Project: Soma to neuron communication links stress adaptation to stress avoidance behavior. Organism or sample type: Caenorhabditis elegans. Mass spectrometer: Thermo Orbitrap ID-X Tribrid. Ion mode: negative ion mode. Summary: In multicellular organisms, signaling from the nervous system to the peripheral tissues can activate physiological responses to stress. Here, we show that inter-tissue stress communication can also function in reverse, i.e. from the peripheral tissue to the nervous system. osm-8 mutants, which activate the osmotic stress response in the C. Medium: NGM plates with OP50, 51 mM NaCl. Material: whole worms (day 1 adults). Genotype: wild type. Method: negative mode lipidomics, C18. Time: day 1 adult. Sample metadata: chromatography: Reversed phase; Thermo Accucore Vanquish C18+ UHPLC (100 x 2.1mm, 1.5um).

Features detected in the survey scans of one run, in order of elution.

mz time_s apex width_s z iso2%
728.6405 1060 3.2e6 6 1 14
786.6009 1062 3.6e6 8 1 13
684.6144 1062 2.5e6 8 1 11
756.5903 1063 3.4e6 8 1 14
886.6976 1063 1.8e6 6 1 -
824.6162 1063 5.7e5 6 1 -
642.5596 1065 1.3e6 8 1 28
720.5751 1065 7.4e5 8 1 -
666.6040 1066 8.7e7 6 1 11
669.5784 1066 6.7e6 8 1 10
606.5818 1066 2.7e6 6 1 10
437.4361 1066 2.5e6 8 1 -
766.5649 1066 2.2e6 8 1 16
1274.1937 1066 1.7e6 6 1 42
1304.2039 1066 1.4e6 6 1 38
728.6193 1066 1.2e6 8 1 18
652.5882 1066 7.3e5 8 1 -
748.6063 1066 7.0e5 8 1 -
696.6143 1068 5.2e7 8 1 11
636.5932 1068 1.3e7 8 1 11
699.5886 1068 6.1e6 8 1 10
796.5755 1068 1.8e6 8 1 18
778.6170 1068 1.7e6 6 1 -
672.5702 1068 1.2e6 8 1 26
758.6294 1068 1.1e6 8 1 14
1334.2148 1068 8.3e5 6 1 51
693.5670 1069 3.0e6 11 1 12
728.6407 1072 3.3e7 6 1 12
668.6197 1072 1.2e7 6 1 11
731.6149 1072 5.3e6 6 1 11
828.6017 1072 2.1e6 6 1 18
704.5960 1072 1.3e6 8 1 33
810.6434 1072 1.2e6 8 1 10
790.6557 1072 1.1e6 6 1 -
873.7054 1072 6.8e5 9 1 18
782.6119 1072 6.8e5 8 1 -
886.6977 1074 5.0e6 6 1 17
786.6009 1074 3.1e6 8 1 -
758.6062 1074 1.9e6 8 1 11
826.6759 1074 7.1e5 6 1 -
687.5564 1077 5.7e5 8 1 -
903.7158 1079 2.6e6 9 1 20
651.6040 1079 7.0e5 6 - -
918.7242 1080 1.6e6 6 1 21
710.6301 1086 4.5e7 6 1 11
650.6088 1086 9.9e6 6 1 10
713.6044 1086 5.5e6 6 1 12
680.6193 1086 4.1e6 6 1 -
686.5855 1086 1.6e6 6 1 -
810.5910 1086 1.4e6 6 1 -
792.6328 1086 1.2e6 6 1 -
772.6451 1086 8.6e5 6 - -
627.5566 1088 2.9e6 6 1 10
681.5669 1089 1.8e6 9 1 11
668.6197 1091 3.4e7 6 1 10
742.6561 1091 3.2e6 6 1 -
800.6165 1091 3.1e6 8 1 15
671.5941 1091 2.1e6 6 1 14
751.6448 1091 1.2e6 6 1 -
608.5974 1091 8.2e5 6 1 -
663.5567 1091 8.1e5 6 1 -
768.5806 1091 7.9e5 6 1 -
900.7133 1091 7.4e5 8 - -
736.6457 1091 6.2e5 8 1 -
683.6375 1091 6.0e5 6 - -
794.4072 1094 2.3e6 6 1 -
698.6302 1094 1.3e6 6 1 -
797.3820 1094 1.2e6 6 - -
756.6067 1095 8.8e5 14 - -
710.6300 1097 1.8e8 6 1 11
650.6089 1097 4.0e7 6 1 11
680.6193 1097 2.0e7 6 1 12
713.6043 1097 1.9e7 8 1 11
1362.2459 1097 5.2e6 6 1 58
810.5908 1097 4.4e6 8 1 16
792.6326 1097 3.4e6 8 1 9
686.5853 1097 2.9e6 8 1 26
772.6451 1097 2.6e6 8 1 15
1302.2251 1097 1.6e6 5 1 -
696.6145 1097 1.4e6 6 1 -
683.5936 1097 1.3e6 8 1 9
796.6667 1097 8.6e5 8 1 -
1333.2395 1097 8.2e5 6 1 -
800.5684 1097 7.4e5 8 1 -
726.6242 1097 6.9e5 6 1 -
714.6528 1097 5.7e5 6 - -
783.6712 1098 1.7e6 9 1 18
764.6012 1098 1.4e6 8 1 -
781.6557 1100 1.2e6 5 1 -
742.6561 1101 1.1e7 6 1 12
682.6353 1101 3.7e6 5 1 10
900.7132 1101 2.7e6 8 1 18
745.6306 1101 1.8e6 8 1 -
842.6171 1101 6.9e5 5 1 -
689.5717 1103 6.1e5 6 1 -
771.4781 1110 7.4e5 9 2 -
755.6035 1112 3.3e6 8 1 8
724.6459 1113 3.2e7 6 1 12
694.6352 1113 8.8e6 8 1 -
664.6246 1113 6.8e6 6 1 11
727.6201 1113 3.3e6 8 1 11
795.6288 1113 1.3e6 6 1 -
451.4518 1113 1.2e6 6 1 -
700.6013 1113 9.4e5 8 1 34
806.6485 1113 9.2e5 6 1 -
824.6069 1113 9.0e5 8 1 -
707.5829 1113 8.9e5 11 1 11
786.6610 1113 6.6e5 8 1 -
697.6097 1115 6.0e5 6 - -
756.6717 1118 2.0e6 6 1 14
682.6353 1120 7.6e6 8 1 12
685.6098 1120 6.8e5 6 - -
712.6459 1121 2.6e6 6 1 15
652.6242 1121 5.8e5 8 1 -
724.6458 1124 4.7e7 6 1 12
664.6245 1124 1.0e7 6 1 10
727.6200 1124 6.0e6 6 1 12
697.6096 1124 3.0e6 8 1 13
824.6068 1124 1.5e6 6 1 24
700.6010 1124 1.5e6 6 1 24
806.6481 1124 1.4e6 6 1 11
786.6608 1124 1.2e6 6 1 14
634.6126 1124 9.1e5 8 1 -
794.5962 1124 8.9e5 8 1 -
778.6169 1124 6.1e5 6 1 -
694.6352 1126 3.9e7 8 1 -
756.6507 1126 6.4e5 8 - -
670.5907 1126 6.2e5 8 1 29
814.6320 1126 5.8e5 8 1 14
756.6716 1127 1.1e7 8 1 13
759.6460 1127 1.8e6 6 1 -
697.6541 1127 1.5e6 11 1 -
732.6272 1127 6.7e5 9 1 24
856.6326 1127 6.1e5 5 1 19
838.6747 1127 5.9e5 6 1 -
465.4675 1132 5.9e5 8 1 -
665.5725 1133 2.4e6 6 1 11
772.4860 1135 6.7e5 11 2 -
738.6614 1139 1.2e7 6 1 12
678.6399 1139 2.3e6 6 1 -
741.6359 1139 1.2e6 6 1 -
708.6508 1141 5.2e6 8 1 -
770.6871 1142 2.4e6 6 1 -
696.6507 1144 2.1e7 6 1 12
699.6252 1144 8.8e5 6 1 -
822.4384 1145 4.4e6 6 1 -
825.4132 1145 1.1e6 8 1 -
726.6614 1145 1.1e6 6 1 -
738.6614 1149 3.6e7 6 1 11
678.6397 1149 6.9e6 6 1 11
741.6357 1149 4.1e6 6 1 10
714.6168 1149 1.3e6 6 1 28
820.6639 1149 1.1e6 6 1 -
683.5827 1149 9.9e5 8 1 -
838.6221 1149 9.8e5 6 1 -
800.6764 1149 8.4e5 6 1 -
708.6508 1150 8.9e6 6 1 -
741.6816 1150 1.2e6 8 1 -
711.6253 1150 6.1e5 6 1 -
770.6872 1152 5.7e6 6 1 14
773.6615 1152 6.3e5 6 1 -
752.6768 1162 1.4e7 6 1 12
692.6554 1162 2.5e6 6 1 10
755.6513 1162 1.0e6 6 1 -
722.6665 1164 2.4e6 6 1 12
710.6664 1168 6.1e6 6 1 12
740.6770 1168 9.8e5 8 1 -
479.4830 1170 6.7e5 6 1 -
722.6664 1171 8.1e6 8 1 -
754.6928 1171 1.6e6 6 1 12
784.7029 1173 7.3e6 6 1 14
856.6791 1182 5.9e5 6 1 16
736.6821 1184 3.6e6 6 1 14
724.6821 1187 5.3e6 6 1 14
853.4445 1187 8.1e5 6 1 -
850.4697 1188 5.2e6 6 1 11
1008.7986 1188 6.4e5 6 1 26
754.6924 1188 6.1e5 6 1 -
768.7082 1190 1.6e6 6 1 14
283.2642 1191 7.5e6 116 1 -
738.6976 1196 1.5e6 12 1 14
878.5009 1216 5.4e6 6 1 11
752.7131 1216 7.5e5 6 1 -
994.8189 1225 7.5e5 6 1 -
906.5318 1235 2.5e6 6 1 12
934.5630 1250 8.1e5 3 1 13
287.9942 1293 6.3e6 284 1 -
288.0305 1297 1.1e6 85 1 4
283.2642 1314 7.2e6 288 1 -
389.3089 1326 2.5e6 288 - -
387.0259 1581 3.3e6 6 1 2
469.0289 1581 1.9e6 6 1 3
551.0321 1581 1.4e6 6 1 -
633.0351 1581 8.1e5 5 1 -
715.0379 1581 6.0e5 5 1 -
305.0230 1582 4.0e6 6 1 1
